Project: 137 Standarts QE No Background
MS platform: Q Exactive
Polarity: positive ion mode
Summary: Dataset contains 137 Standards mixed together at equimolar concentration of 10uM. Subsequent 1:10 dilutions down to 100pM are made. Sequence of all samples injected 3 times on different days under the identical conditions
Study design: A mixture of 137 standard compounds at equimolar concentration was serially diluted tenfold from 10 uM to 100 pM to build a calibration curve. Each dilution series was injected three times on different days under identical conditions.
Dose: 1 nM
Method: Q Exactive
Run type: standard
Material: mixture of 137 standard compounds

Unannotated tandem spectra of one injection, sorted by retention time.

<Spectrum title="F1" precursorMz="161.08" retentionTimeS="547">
<mz_values>79.030 93.045 95.061 96.045 117.070 119.061 120.056 121.064 133.065 134.071 161.083</mz_values>
<intensity_values>21 36 4 10 3 11 80 21 10 16 100</intensity_values>
</Spectrum>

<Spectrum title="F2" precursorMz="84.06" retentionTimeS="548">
<mz_values>83.061 84.045 84.056 84.064 84.081</mz_values>
<intensity_values>1 100 86 52 19</intensity_values>
</Spectrum>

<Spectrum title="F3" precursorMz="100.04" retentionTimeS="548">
<mz_values>82.074 83.025 83.061 83.069 83.086 85.040 88.005 89.003 97.010 98.008 100.040</mz_values>
<intensity_values>5 13 11 21 39 100 45 37 13 8 20</intensity_values>
</Spectrum>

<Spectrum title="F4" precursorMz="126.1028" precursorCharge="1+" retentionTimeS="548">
<mz_values>81.045 82.066 83.061 84.056 84.069 84.081 85.077 86.084 96.081 97.076 98.072 99.092 109.076 126.103</mz_values>
<intensity_values>2 10 6 15 2 6 36 14 4 2 3 5 47 100</intensity_values>
</Spectrum>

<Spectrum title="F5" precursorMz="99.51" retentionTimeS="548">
<mz_values>81.071 82.066 85.040 88.005 97.010</mz_values>
<intensity_values>23 100 28 84 25</intensity_values>
</Spectrum>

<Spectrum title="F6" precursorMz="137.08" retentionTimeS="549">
<mz_values>81.071 91.055 93.070 94.042 95.061 95.086 96.056 97.064 109.065 110.072 120.056 137.082</mz_values>
<intensity_values>40 3 8 6 17 29 20 3 27 20 2 100</intensity_values>
</Spectrum>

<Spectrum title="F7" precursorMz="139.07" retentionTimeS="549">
<mz_values>79.055 83.050 93.070 95.086 96.081 97.065 97.077 98.048 98.072 98.962 99.043 112.087 115.964 116.972 121.029 121.101 122.071 122.079</mz_values>
<intensity_values>4 17 17 10 4 6 15 94 11 5 6 10 26 100 33 15 25 5</intensity_values>
</Spectrum>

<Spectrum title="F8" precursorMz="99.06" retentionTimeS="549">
<mz_values>79.055 81.071 82.066 88.005 97.010</mz_values>
<intensity_values>5 19 100 17 7</intensity_values>
</Spectrum>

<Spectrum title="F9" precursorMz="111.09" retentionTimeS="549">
<mz_values>78.999 88.005 94.066 96.069 97.010 111.092</mz_values>
<intensity_values>2 34 3 1 12 100</intensity_values>
</Spectrum>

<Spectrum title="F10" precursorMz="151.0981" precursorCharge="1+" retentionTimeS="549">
<mz_values>83.061 84.056 93.045 107.086 109.065 109.077 109.102 110.072 111.080 123.080 124.087 134.071 151.098</mz_values>
<intensity_values>7 5 3 16 3 8 3 42 66 3 13 9 100</intensity_values>
</Spectrum>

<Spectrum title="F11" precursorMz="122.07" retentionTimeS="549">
<mz_values>81.045 82.053 95.061 105.045 107.049 122.072</mz_values>
<intensity_values>27 21 15 3 2 100</intensity_values>
</Spectrum>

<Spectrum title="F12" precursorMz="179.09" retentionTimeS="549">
<mz_values>95.061 137.082 179.093</mz_values>
<intensity_values>16 100 17</intensity_values>
</Spectrum>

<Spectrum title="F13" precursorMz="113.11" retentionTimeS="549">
<mz_values>83.061 90.001 95.050 95.061 95.086 96.081 99.007 113.108</mz_values>
<intensity_values>100 11 12 11 21 66 4 47</intensity_values>
</Spectrum>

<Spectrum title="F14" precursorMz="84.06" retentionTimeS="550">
<mz_values>81.012 84.056</mz_values>
<intensity_values>1 100</intensity_values>
</Spectrum>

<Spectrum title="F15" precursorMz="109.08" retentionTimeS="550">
<mz_values>79.055 80.050 81.034 81.070 82.066 92.050 109.076</mz_values>
<intensity_values>3 1 7 4 18 5 100</intensity_values>
</Spectrum>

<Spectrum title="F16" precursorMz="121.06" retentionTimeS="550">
<mz_values>81.045 91.055 93.071</mz_values>
<intensity_values>100 5 19</intensity_values>
</Spectrum>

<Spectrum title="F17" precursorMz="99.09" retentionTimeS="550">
<mz_values>81.071 82.066 88.005 97.010 99.092</mz_values>
<intensity_values>21 100 26 12 28</intensity_values>
</Spectrum>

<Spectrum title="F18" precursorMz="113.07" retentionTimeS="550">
<mz_values>83.061 85.077 86.061 90.001 95.050 95.061 95.086 96.081 99.006 113.072</mz_values>
<intensity_values>100 5 6 13 12 10 19 94 5 33</intensity_values>
</Spectrum>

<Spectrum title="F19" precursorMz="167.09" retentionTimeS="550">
<mz_values>109.076 125.082 150.103 167.093</mz_values>
<intensity_values>8 100 13 20</intensity_values>
</Spectrum>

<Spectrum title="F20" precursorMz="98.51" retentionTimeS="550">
<mz_values>77.999 81.045 81.071 82.066 87.005</mz_values>
<intensity_values>5 17 18 100 20</intensity_values>
</Spectrum>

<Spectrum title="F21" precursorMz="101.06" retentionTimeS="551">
<mz_values>83.050 84.069 84.082 86.084 89.003 98.008 101.061</mz_values>
<intensity_values>100 66 94 15 40 11 95</intensity_values>
</Spectrum>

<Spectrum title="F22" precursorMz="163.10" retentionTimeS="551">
<mz_values>81.045 82.053 83.061 89.060 95.061 97.076 101.097 105.034 107.061 107.071 107.086 108.056 110.072 117.071 120.056 121.064 121.076 122.072 123.079 135.081 136.087 140.081 145.065 146.071 163.098</mz_values>
<intensity_values>22 6 2 11 10 6 2 3 3 3 2 2 4 2 3 2 9 39 22 2 18 2 6 6 100</intensity_values>
</Spectrum>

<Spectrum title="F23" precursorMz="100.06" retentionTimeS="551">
<mz_values>83.025 83.061 83.069 83.086 85.040 88.005 89.003 97.010 98.008</mz_values>
<intensity_values>18 11 24 51 100 73 46 20 17</intensity_values>
</Spectrum>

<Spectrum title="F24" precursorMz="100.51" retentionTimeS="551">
<mz_values>83.025 83.050 83.061 83.069 83.086 84.069 84.082 85.040 89.003 98.008</mz_values>
<intensity_values>11 34 9 17 27 5 11 100 82 37</intensity_values>
</Spectrum>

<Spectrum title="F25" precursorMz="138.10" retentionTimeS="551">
<mz_values>80.050 81.046 82.066 83.061 94.066 95.061 96.056 96.081 97.040 97.077 98.084 110.072 111.092 120.056 121.076 138.103</mz_values>
<intensity_values>6 5 3 9 4 13 11 4 4 36 3 2 7 2 27 100</intensity_values>
</Spectrum>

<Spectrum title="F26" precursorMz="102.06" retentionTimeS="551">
<mz_values>84.081 85.072 85.085 91.002</mz_values>
<intensity_values>100 32 37 31</intensity_values>
</Spectrum>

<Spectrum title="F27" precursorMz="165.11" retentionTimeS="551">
<mz_values>81.045 83.025 83.061 95.061 95.086 97.077 98.072 99.092 107.061 109.076 109.102 110.072 111.080 111.092 119.086 121.076 122.071 123.067 123.080 123.092 124.051 124.087 125.095 136.087 137.060 137.096 138.103 148.087 165.114</mz_values>
<intensity_values>5 13 25 3 3 11 8 2 9 3 3 3 4 10 11 2 20 16 3 10 3 51 12 2 4 4 9 33 100</intensity_values>
</Spectrum>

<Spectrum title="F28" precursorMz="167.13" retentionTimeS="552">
<mz_values>109.076 124.088 125.082 126.103 150.103 167.129</mz_values>
<intensity_values>6 5 100 5 15 18</intensity_values>
</Spectrum>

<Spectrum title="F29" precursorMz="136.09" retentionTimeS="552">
<mz_values>82.066 83.061 95.061 96.069 107.061 108.090 109.076 119.061 136.087</mz_values>
<intensity_values>2 3 40 22 3 2 28 6 100</intensity_values>
</Spectrum>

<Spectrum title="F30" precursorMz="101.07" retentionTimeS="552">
<mz_values>83.050 84.069 84.081 89.003 90.001 101.071</mz_values>
<intensity_values>40 12 22 6 4 100</intensity_values>
</Spectrum>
